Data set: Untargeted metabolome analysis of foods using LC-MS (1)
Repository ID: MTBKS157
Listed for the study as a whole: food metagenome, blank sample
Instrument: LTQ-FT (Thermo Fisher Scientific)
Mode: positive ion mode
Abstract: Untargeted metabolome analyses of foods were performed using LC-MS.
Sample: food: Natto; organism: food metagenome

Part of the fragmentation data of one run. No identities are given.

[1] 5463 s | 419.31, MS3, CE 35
280.2816	41
359.3955	376
360.5051	30
377.3901	999
391.4029	42

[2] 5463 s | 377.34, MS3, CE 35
113.2639	31
114.9907	851
140.8223	35
153.1246	57
163.1788	27
179.0594	27
245.2418	50
260.0287	22
262.2964	27
263.1802	217
293.3564	514
350.3546	73
359.4052	999

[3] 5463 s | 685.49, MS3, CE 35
201.1689	54
229.2607	130
296.4001	60
325.9665	73
342.1857	39
394.3450	30
395.4586	46
413.3563	195
423.3495	334
441.2246	999
455.3130	414
459.4543	26
491.3066	140
508.2708	433
509.3282	22
526.3877	99
535.9802	91
536.5940	97
552.3901	44
554.2102	420
568.4536	101
572.3599	205
622.0118	80
638.9971	44
649.7996	53
666.9868	32
667.6391	224

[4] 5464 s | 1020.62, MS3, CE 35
341.0531	193
427.2523	211
437.2299	315
441.3061	258
449.2725	418
451.3961	111
465.0203	155
471.2399	497
508.3687	217
527.2225	178
544.4195	328
572.4601	312
579.4024	391
621.5256	122
639.5901	202
643.4722	273
661.3951	505
667.5557	473
675.5068	220
677.2869	194
679.6571	119
745.3268	110
760.2432	112
772.7231	422
774.4175	295
776.8499	320
810.4562	130
844.4333	167
860.0426	280
861.4404	190
889.5275	674
907.5294	999
921.5100	96
974.6803	211
992.4418	167
1002.7069	809

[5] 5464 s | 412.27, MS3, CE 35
265.2328	65
282.2940	415
300.2999	95
366.8905	122
384.1798	999
384.8007	24
394.3660	254

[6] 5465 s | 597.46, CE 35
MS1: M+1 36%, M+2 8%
337.3667	122
398.3193	65
412.1713	24
426.2040	999
440.3334	43
561.4280	27
579.2852	67

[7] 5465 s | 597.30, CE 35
337.3637	128
398.3516	87
412.3427	37
426.2496	999
440.2840	44
483.2638	20
561.1576	22
579.3370	54

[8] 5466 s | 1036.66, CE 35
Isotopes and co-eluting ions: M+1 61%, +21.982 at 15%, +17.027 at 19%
441.2242	42
447.2294	39
465.2329	83
508.1261	24
536.4432	40
554.5232	55
560.3762	39
578.2411	202
596.2803	65
649.3716	28
659.4641	96
666.3975	22
667.5687	132
677.1907	156
677.8171	50
685.4808	999
691.2792	56
765.3859	37
774.4620	56
790.2361	79
792.5975	139
806.4907	24
808.5012	52
850.5980	59
859.1479	35
877.1672	77
877.7950	26
887.3279	67
905.3140	399
921.2933	41
923.8090	54
937.4730	30
973.1735	27
1000.6816	50
1008.7906	28
1018.5842	714

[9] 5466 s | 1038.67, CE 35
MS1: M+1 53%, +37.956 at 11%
352.3499	43
354.1811	37
423.3226	31
441.3041	63
449.4532	30
466.6610	47
467.3052	36
503.4267	31
536.3502	44
554.2935	84
556.3749	40
562.2916	36
580.4009	192
598.4386	38
661.4751	29
667.4473	103
678.4225	38
679.4534	147
685.4378	822
686.5152	136
687.5388	48
776.2963	34
793.4580	32
794.4302	53
810.6035	124
834.4639	30
861.6527	30
878.6323	39
889.3568	40
905.8931	48
907.5217	240
923.6014	81
925.4246	64
1002.5972	145
1019.8746	31
1020.5387	999

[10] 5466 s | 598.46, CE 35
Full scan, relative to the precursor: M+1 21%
338.3828	65
398.2451	96
399.3073	51
412.2682	38
413.3945	28
426.2289	999
427.3484	675
440.2627	67
441.3760	35
580.2039	111

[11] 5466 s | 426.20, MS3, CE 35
327.2956	81
398.2691	999

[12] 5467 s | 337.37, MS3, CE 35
121.0146	572
135.0612	181
149.1055	407
153.4301	332
155.3524	181
161.0493	275
171.3893	178
175.1464	594
181.4375	208
194.6223	211
245.2781	999
251.3434	127
263.4268	826
291.3817	572
301.2617	109
